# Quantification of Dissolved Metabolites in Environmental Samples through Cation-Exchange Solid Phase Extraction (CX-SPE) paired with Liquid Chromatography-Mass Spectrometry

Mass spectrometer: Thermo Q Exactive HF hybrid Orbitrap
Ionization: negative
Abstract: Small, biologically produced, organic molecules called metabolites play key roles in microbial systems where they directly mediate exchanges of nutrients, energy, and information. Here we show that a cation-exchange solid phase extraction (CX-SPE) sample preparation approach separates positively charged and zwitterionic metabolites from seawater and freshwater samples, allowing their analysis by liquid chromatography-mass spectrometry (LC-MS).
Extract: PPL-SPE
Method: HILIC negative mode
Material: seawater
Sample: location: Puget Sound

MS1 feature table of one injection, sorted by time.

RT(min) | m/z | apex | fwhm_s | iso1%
19.93 | 133.013 | 4.7e4 | 15 | -
19.94 | 134.054 | 4.1e4 | 79 | -
19.96 | 96.976 | 3.1e5 | 25 | -
19.99 | 71.013 | 6.5e4 | 109 | -
19.99 | 271.095 | 4.9e4 | 51 | -
19.99 | 174.042 | 4.7e4 | 48 | -
20.01 | 61.998 | 8.3e4 | 29 | -
20.01 | 155.036 | 7.8e4 | 22 | -
20.01 | 212.017 | 6.8e4 | 83 | -
20.01 | 269.116 | 6.0e4 | 20 | -
20.01 | 215.057 | 5.6e4 | 8 | -
20.01 | 227.048 | 4.6e4 | 13 | -
20.01 | 93.018 | 4.5e4 | 24 | -
20.01 | 273.111 | 4.4e4 | 34 | -
20.01 | 154.025 | 4.3e4 | 64 | -
20.01 | 339.201 | 4.0e4 | 19 | -
20.01 | 294.111 | 4.0e4 | 6 | -
20.02 | 158.016 | 4.5e4 | 57 | -
20.04 | 61.001 | 1.7e5 | 9 | -
20.04 | 181.051 | 6.0e4 | 58 | -
20.06 | 61.115 | 1.2e5 | 7 | -
20.09 | 96.976 | 3.3e5 | 91 | -
20.09 | 132.867 | 7.5e4 | 148 | -
20.09 | 119.048 | 5.2e4 | 94 | -
20.09 | 253.084 | 5.2e4 | 59 | -
20.09 | 227.046 | 4.8e4 | 12 | -
20.09 | 187.098 | 4.8e4 | 101 | -
20.09 | 116.933 | 4.4e4 | 82 | -
20.09 | 163.070 | 4.1e4 | 22 | -
20.11 | 216.089 | 2.2e5 | 71 | -
20.11 | 173.083 | 2.2e5 | 194 | -
20.11 | 174.067 | 1.7e5 | 116 | -
20.11 | 159.030 | 1.3e5 | 20 | -
20.11 | 117.020 | 1.3e5 | 11 | -
20.11 | 242.105 | 8.8e4 | 31 | -
20.11 | 148.062 | 6.8e4 | 99 | -
20.11 | 218.105 | 6.0e4 | 44 | -
20.11 | 224.094 | 6.0e4 | 12 | -
20.11 | 92.013 | 5.6e4 | 158 | -
20.11 | 257.116 | 5.5e4 | 58 | -
20.11 | 108.032 | 5.4e4 | 56 | -
20.11 | 131.061 | 5.3e4 | 40 | -
20.11 | 190.081 | 4.6e4 | 52 | -
20.11 | 149.082 | 4.6e4 | 45 | -
20.11 | 126.066 | 4.0e4 | 69 | -
20.12 | 94.004 | 1.7e5 | 36 | -
20.12 | 243.100 | 9.7e4 | 82 | -
20.12 | 212.132 | 6.5e4 | 46 | -
20.12 | 96.987 | 4.5e4 | 101 | -
20.14 | 97.040 | 3.3e5 | 154 | -
20.14 | 195.088 | 4.0e4 | 17 | -
20.15 | 170.072 | 4.1e4 | 36 | -
20.17 | 61.027 | 6.3e4 | 23 | -
20.19 | 167.046 | 4.9e4 | 58 | -
20.20 | 161.082 | 1.4e5 | 128 | -
20.20 | 114.935 | 8.3e4 | 33 | -
20.20 | 187.081 | 5.1e4 | 16 | -
20.20 | 145.040 | 5.0e4 | 35 | -
20.20 | 312.012 | 4.8e4 | 7 | -
20.22 | 188.046 | 4.9e4 | 53 | -
20.22 | 254.105 | 4.0e4 | 24 | -
20.27 | 203.093 | 1.2e5 | 157 | -
20.27 | 199.062 | 1.1e5 | 43 | -
20.27 | 165.041 | 9.4e4 | 28 | -
20.27 | 226.073 | 8.8e4 | 36 | -
20.27 | 227.105 | 4.9e4 | 42 | -
20.29 | 184.062 | 1.7e5 | 140 | -
20.29 | 160.062 | 1.3e5 | 76 | -
20.29 | 117.020 | 1.2e5 | 19 | -
20.29 | 61.115 | 1.2e5 | 7 | -
20.29 | 123.030 | 6.4e4 | 15 | -
20.29 | 259.095 | 4.5e4 | 26 | -
20.32 | 61.017 | 1.4e5 | 9 | -
20.32 | 211.912 | 5.6e4 | 33 | -
20.35 | 61.003 | 8.0e4 | 4 | -
20.37 | 169.051 | 1.3e5 | 8 | -
20.37 | 190.062 | 8.2e4 | 37 | -
20.37 | 131.043 | 6.4e4 | 4 | -
20.37 | 109.941 | 6.0e4 | 58 | -
20.37 | 221.104 | 4.7e4 | 24 | -
20.37 | 229.073 | 4.2e4 | 45 | -
20.40 | 157.011 | 9.3e4 | 79 | -
20.40 | 258.100 | 5.7e4 | 38 | -
20.40 | 84.990 | 5.2e4 | 20 | -
20.42 | 149.071 | 4.2e4 | 56 | -
20.45 | 61.115 | 1.0e5 | 8 | -
20.45 | 178.933 | 4.2e4 | 19 | -
20.47 | 137.940 | 1.4e5 | 167 | -
20.48 | 61.027 | 7.5e4 | 57 | -
20.50 | 282.111 | 5.9e4 | 44 | -
20.50 | 227.049 | 5.5e4 | 26 | -
20.51 | 244.906 | 6.7e4 | 144 | -
20.51 | 328.926 | 4.6e4 | 21 | -
20.53 | 117.020 | 9.8e4 | 7 | -
20.53 | 122.054 | 5.4e4 | 28 | -
20.55 | 85.003 | 5.0e4 | 61 | -
20.55 | 320.896 | 4.8e4 | 55 | -
20.55 | 108.027 | 4.5e4 | 29 | -
20.66 | 129.091 | 6.7e4 | 132 | -
20.68 | 117.020 | 1.4e5 | 10 | -
20.68 | 132.039 | 8.6e4 | 17 | -
20.68 | 114.935 | 8.1e4 | 31 | -
20.68 | 170.046 | 7.0e4 | 9 | -
20.68 | 137.071 | 5.2e4 | 30 | -
20.68 | 103.029 | 4.7e4 | 22 | -
20.68 | 171.031 | 4.4e4 | 7 | -
20.69 | 215.057 | 4.3e4 | 42 | -
20.71 | 116.933 | 4.8e4 | 52 | -
20.73 | 61.004 | 5.9e4 | 8 | -
20.73 | 61.003 | 5.0e4 | 11 | -
20.74 | 137.940 | 1.2e5 | 29 | -
20.74 | 207.052 | 4.2e4 | 36 | -
20.74 | 174.042 | 4.1e4 | 26 | -
20.74 | 118.951 | 4.0e4 | 10 | -
20.79 | 222.915 | 4.7e4 | 40 | -
20.79 | 242.176 | 4.1e4 | 48 | -
20.81 | 115.075 | 1.1e5 | 47 | -
20.82 | 149.082 | 4.3e4 | 44 | -
20.82 | 190.081 | 4.2e4 | 29 | -
20.86 | 112.039 | 1.0e5 | 98 | -
20.86 | 320.896 | 5.0e4 | 26 | -
20.86 | 129.045 | 4.1e4 | 15 | -
20.87 | 61.115 | 1.4e5 | 18 | -
20.91 | 61.017 | 2.0e5 | 7 | -
20.91 | 143.107 | 1.1e5 | 336 | -
20.91 | 206.163 | 4.5e4 | 48 | -
20.94 | 156.943 | 6.0e4 | 8 | -
20.94 | 173.035 | 4.0e4 | 14 | -
20.97 | 61.003 | 5.8e4 | 15 | -
20.99 | 110.071 | 4.2e4 | 24 | -
21.00 | 176.057 | 9.5e4 | 39 | -
21.02 | 134.054 | 4.6e4 | 13 | -
21.02 | 158.016 | 4.5e4 | 38 | -
21.04 | 166.957 | 1.6e5 | 382 | -
21.04 | 61.018 | 1.4e5 | 11 | -
21.04 | 154.061 | 1.2e5 | 39 | -
21.04 | 220.084 | 8.6e4 | 33 | -
21.04 | 116.034 | 7.7e4 | 37 | -
21.04 | 330.871 | 7.6e4 | 25 | -
21.04 | 61.036 | 7.3e4 | 52 | -
21.04 | 102.055 | 7.2e4 | 15 | -
21.04 | 228.070 | 6.7e4 | 18 | -
21.04 | 211.912 | 5.4e4 | 22 | -
21.04 | 227.068 | 4.6e4 | 54 | -
21.04 | 153.041 | 4.1e4 | 8 | -
21.05 | 294.904 | 2.1e5 | 236 | -
21.05 | 61.017 | 1.7e5 | 11 | -
21.05 | 188.046 | 4.7e4 | 42 | -
21.05 | 93.019 | 4.3e4 | 26 | -
21.07 | 286.923 | 5.0e4 | 117 | -
21.10 | 314.887 | 4.7e4 | 11 | -
21.10 | 143.070 | 4.6e4 | 65 | -
21.12 | 96.987 | 4.5e4 | 72 | -
21.13 | 146.046 | 4.8e4 | 41 | -
21.13 | 256.085 | 4.3e4 | 39 | -
21.18 | 141.066 | 7.3e4 | 38 | -
21.20 | 191.093 | 1.5e5 | 120 | -
21.20 | 142.040 | 1.4e5 | 102 | -
21.20 | 61.115 | 1.3e5 | 20 | -
21.20 | 158.072 | 9.9e4 | 20 | -
21.20 | 244.084 | 8.4e4 | 41 | -
21.20 | 223.073 | 5.6e4 | 52 | -
21.20 | 188.065 | 5.0e4 | 20 | -
21.21 | 177.041 | 1.1e5 | 23 | -
21.21 | 204.089 | 1.1e5 | 22 | -
21.21 | 141.030 | 9.1e4 | 23 | -
21.21 | 137.054 | 8.2e4 | 36 | -
21.21 | 194.057 | 5.9e4 | 23 | -
21.23 | 258.100 | 5.5e4 | 37 | -
21.23 | 119.043 | 5.4e4 | 33 | -
21.23 | 122.043 | 5.0e4 | 16 | -
21.25 | 75.993 | 5.3e4 | 55 | -
21.30 | 230.068 | 7.9e4 | 25 | -
21.31 | 116.024 | 3.4e5 | 23 | -
21.31 | 173.046 | 3.3e5 | 23 | -
21.31 | 133.040 | 3.1e5 | 91 | -
21.31 | 146.071 | 2.9e5 | 46 | -
21.31 | 144.056 | 2.9e5 | 160 | -
21.31 | 190.073 | 2.8e5 | 159 | -
21.31 | 113.035 | 2.8e5 | 33 | -
21.31 | 198.078 | 2.8e5 | 22 | -
21.31 | 96.056 | 2.6e5 | 160 | -
21.31 | 135.055 | 2.5e5 | 22 | -
21.31 | 134.071 | 1.8e5 | 102 | -
21.31 | 165.077 | 1.5e5 | 23 | -
21.31 | 119.060 | 1.5e5 | 23 | -
21.31 | 147.030 | 1.5e5 | 22 | -
21.31 | 156.056 | 1.4e5 | 24 | -
21.31 | 158.035 | 1.4e5 | 14 | -
21.31 | 225.089 | 1.3e5 | 22 | -
21.31 | 200.057 | 1.2e5 | 111 | -
21.31 | 241.084 | 1.1e5 | 12 | -
21.31 | 190.062 | 1.1e5 | 24 | -
21.31 | 149.035 | 1.1e5 | 23 | -
21.31 | 217.073 | 1.1e5 | 14 | -
21.31 | 168.077 | 1.0e5 | 23 | -
21.31 | 218.068 | 1.0e5 | 14 | -
21.31 | 162.030 | 9.8e4 | 64 | -
21.31 | 219.088 | 9.2e4 | 15 | -
21.31 | 147.019 | 8.5e4 | 161 | -
21.31 | 246.100 | 8.5e4 | 22 | -
21.31 | 189.041 | 8.1e4 | 13 | -
21.31 | 229.084 | 7.8e4 | 56 | -
21.31 | 153.030 | 7.5e4 | 38 | -
21.31 | 182.047 | 7.4e4 | 22 | -
21.31 | 61.027 | 6.9e4 | 22 | -
21.31 | 153.066 | 6.0e4 | 23 | -
21.31 | 96.044 | 5.9e4 | 24 | -
21.31 | 312.902 | 5.8e4 | 62 | -
21.31 | 209.068 | 5.6e4 | 34 | -
21.31 | 259.095 | 4.7e4 | 33 | -
21.31 | 194.940 | 4.5e4 | 12 | -
21.31 | 129.045 | 4.3e4 | 23 | -
21.33 | 202.073 | 3.0e5 | 38 | -
21.33 | 146.035 | 3.0e5 | 23 | -
21.33 | 164.046 | 3.0e5 | 25 | -
21.33 | 166.061 | 2.7e5 | 23 | -
21.33 | 67.029 | 2.6e5 | 23 | -
21.33 | 123.019 | 2.6e5 | 23 | -
21.33 | 172.062 | 2.5e5 | 23 | -
21.33 | 139.050 | 2.4e5 | 23 | -
21.33 | 140.046 | 2.4e5 | 57 | -
21.33 | 94.004 | 2.3e5 | 6 | -
21.33 | 201.078 | 2.3e5 | 23 | -
21.33 | 138.030 | 2.3e5 | 25 | -
21.33 | 193.073 | 2.0e5 | 16 | -
21.33 | 108.056 | 2.0e5 | 38 | -
21.33 | 191.057 | 2.0e5 | 23 | -
21.33 | 127.050 | 1.9e5 | 38 | -
21.33 | 135.030 | 1.9e5 | 18 | -
21.33 | 179.057 | 1.8e5 | 38 | -
21.33 | 176.046 | 1.5e5 | 9 | -
21.33 | 200.094 | 1.5e5 | 7 | -
21.33 | 117.020 | 1.4e5 | 7 | -
21.33 | 104.024 | 1.4e5 | 22 | -
21.33 | 188.057 | 1.4e5 | 64 | -
21.33 | 110.024 | 1.4e5 | 39 | -
21.33 | 151.062 | 1.3e5 | 37 | -
21.33 | 135.067 | 1.1e5 | 25 | -
21.33 | 180.077 | 1.1e5 | 23 | -
21.33 | 172.051 | 1.1e5 | 45 | -
21.33 | 94.040 | 1.0e5 | 14 | -
21.33 | 182.057 | 9.8e4 | 22 | -
21.33 | 168.041 | 8.9e4 | 8 | -
21.33 | 207.088 | 8.9e4 | 21 | -
21.33 | 185.046 | 8.9e4 | 16 | -
21.33 | 84.044 | 8.6e4 | 9 | -
21.33 | 181.073 | 7.7e4 | 16 | -
21.33 | 125.071 | 7.3e4 | 20 | -
21.33 | 215.068 | 6.9e4 | 20 | -
21.33 | 119.035 | 6.8e4 | 6 | -
21.33 | 93.019 | 6.8e4 | 8 | -
21.33 | 257.116 | 6.6e4 | 16 | -
21.33 | 149.071 | 5.8e4 | 18 | -
21.33 | 234.100 | 5.6e4 | 31 | -
21.33 | 195.052 | 5.6e4 | 22 | -
21.33 | 103.029 | 5.4e4 | 21 | -
21.33 | 181.051 | 5.3e4 | 22 | -
21.33 | 215.057 | 4.9e4 | 35 | -
21.33 | 271.095 | 4.9e4 | 16 | -
21.33 | 231.089 | 4.5e4 | 27 | -
21.34 | 161.046 | 3.1e5 | 23 | -
21.34 | 152.046 | 2.8e5 | 23 | -
21.34 | 89.013 | 2.2e5 | 23 | -
21.34 | 150.030 | 2.2e5 | 15 | -
21.34 | 96.008 | 2.2e5 | 22 | -
21.34 | 178.062 | 1.9e5 | 24 | -
21.34 | 84.019 | 1.8e5 | 38 | -
21.34 | 98.035 | 1.8e5 | 38 | -
21.34 | 158.046 | 1.5e5 | 15 | -
21.34 | 129.030 | 1.4e5 | 179 | -
21.34 | 183.067 | 1.4e5 | 22 | -
21.34 | 135.019 | 1.3e5 | 17 | -
21.34 | 126.030 | 1.2e5 | 37 | -
21.34 | 232.084 | 1.2e5 | 15 | -
21.34 | 172.970 | 1.1e5 | 303 | -
21.34 | 246.930 | 1.1e5 | 69 | -
21.34 | 115.029 | 1.1e5 | 31 | -
21.34 | 101.035 | 1.1e5 | 140 | -
21.34 | 87.019 | 1.1e5 | 22 | -
21.34 | 162.078 | 1.0e5 | 27 | -
21.34 | 174.078 | 1.0e5 | 36 | -
21.34 | 176.082 | 9.9e4 | 36 | -
21.34 | 143.035 | 9.3e4 | 16 | -
21.34 | 128.034 | 8.0e4 | 116 | -
21.34 | 112.051 | 7.7e4 | 18 | -
21.34 | 164.057 | 7.6e4 | 19 | -
21.34 | 93.045 | 7.5e4 | 102 | -
21.34 | 215.094 | 7.4e4 | 14 | -
21.34 | 88.003 | 6.9e4 | 51 | -
21.34 | 206.068 | 6.7e4 | 37 | -
21.34 | 96.019 | 6.2e4 | 16 | -
21.34 | 76.990 | 6.1e4 | 34 | -
21.34 | 211.062 | 5.4e4 | 22 | -
21.34 | 128.045 | 4.8e4 | 40 | -
21.34 | 201.089 | 4.8e4 | 20 | -
21.34 | 192.089 | 4.7e4 | 16 | -
21.34 | 242.068 | 4.3e4 | 14 | -
21.34 | 142.061 | 4.0e4 | 38 | -
21.36 | 187.062 | 3.4e5 | 159 | -
21.36 | 100.039 | 2.1e5 | 223 | -
21.36 | 93.033 | 2.0e5 | 251 | -
21.36 | 228.089 | 1.7e5 | 59 | -
21.36 | 151.050 | 1.5e5 | 57 | -
21.36 | 112.039 | 1.4e5 | 20 | -
21.36 | 137.046 | 1.3e5 | 37 | -
21.36 | 203.057 | 1.1e5 | 38 | -
21.36 | 147.056 | 9.2e4 | 23 | -
21.36 | 186.067 | 8.8e4 | 7 | -
21.36 | 115.014 | 8.5e4 | 16 | -
21.36 | 212.017 | 7.3e4 | 14 | -
21.36 | 180.041 | 6.0e4 | 38 | -
21.36 | 121.059 | 5.9e4 | 38 | -
21.36 | 109.051 | 5.9e4 | 12 | -
21.36 | 145.040 | 5.7e4 | 23 | -
21.36 | 123.067 | 5.6e4 | 28 | -
21.36 | 221.068 | 5.0e4 | 25 | -
21.36 | 174.030 | 5.0e4 | 6 | -
21.36 | 206.046 | 4.8e4 | 34 | -
21.36 | 126.066 | 4.6e4 | 22 | -
21.36 | 167.046 | 4.4e4 | 49 | -
21.36 | 195.088 | 4.2e4 | 51 | -
21.36 | 179.093 | 4.1e4 | 68 | -
21.36 | 61.009 | 4.0e4 | 16 | -
21.38 | 112.984 | 7.4e4 | 20 | -
21.38 | 328.925 | 4.9e4 | 32 | -
21.39 | 101.023 | 1.2e5 | 246 | -
21.39 | 144.975 | 1.2e5 | 270 | -
21.39 | 400.868 | 1.1e5 | 138 | -
21.39 | 268.925 | 1.0e5 | 67 | -
21.39 | 121.029 | 1.0e5 | 62 | -
21.39 | 61.027 | 7.6e4 | 10 | -
21.39 | 122.024 | 5.3e4 | 23 | -
21.39 | 211.912 | 5.3e4 | 13 | -
21.39 | 170.996 | 4.4e4 | 17 | -
21.39 | 61.007 | 4.2e4 | 18 | -
21.41 | 74.993 | 3.0e5 | 98 | -
21.41 | 180.957 | 1.2e5 | 169 | -
21.41 | 188.082 | 4.9e4 | 15 | -
21.41 | 436.835 | 4.2e4 | 22 | -
21.42 | 205.073 | 1.5e5 | 57 | -
21.42 | 255.100 | 9.2e4 | 33 | -
21.42 | 178.073 | 7.6e4 | 16 | -
21.42 | 192.077 | 7.2e4 | 55 | -
21.42 | 115.050 | 6.8e4 | 11 | -
21.42 | 69.016 | 5.7e4 | 59 | -
21.42 | 231.100 | 5.3e4 | 6 | -
21.42 | 352.895 | 4.8e4 | 100 | -
21.42 | 238.109 | 4.0e4 | 9 | -
21.44 | 114.019 | 2.3e5 | 38 | -
21.44 | 214.081 | 2.3e5 | 11 | -
21.44 | 150.030 | 2.0e5 | 10 | -
21.44 | 117.045 | 9.1e4 | 23 | -
21.44 | 114.935 | 7.5e4 | 25 | -
21.44 | 112.014 | 5.5e4 | 39 | -
21.44 | 83.032 | 5.1e4 | 27 | -
21.44 | 217.084 | 4.9e4 | 109 | -
21.44 | 84.990 | 4.4e4 | 47 | -
21.44 | 416.842 | 4.1e4 | 6 | -
21.46 | 154.959 | 9.4e4 | 275 | -
21.46 | 212.131 | 7.3e4 | 70 | -
21.46 | 152.082 | 5.6e4 | 72 | -
21.47 | 96.969 | 1.1e5 | 368 | -
21.47 | 310.878 | 5.7e4 | 37 | -
21.47 | 350.870 | 4.0e4 | 8 | -
21.49 | 188.939 | 2.4e5 | 387 | -
21.49 | 61.115 | 1.2e5 | 7 | -
21.49 | 143.045 | 4.9e4 | 14 | -
21.50 | 132.019 | 1.1e5 | 9 | -
21.50 | 61.003 | 9.2e4 | 6 | -
21.50 | 229.073 | 5.8e4 | 20 | -
21.50 | 174.041 | 5.5e4 | 40 | -
21.50 | 94.040 | 5.3e4 | 4 | -
21.50 | 115.003 | 4.8e4 | 49 | -
21.50 | 124.039 | 4.2e4 | 24 | -
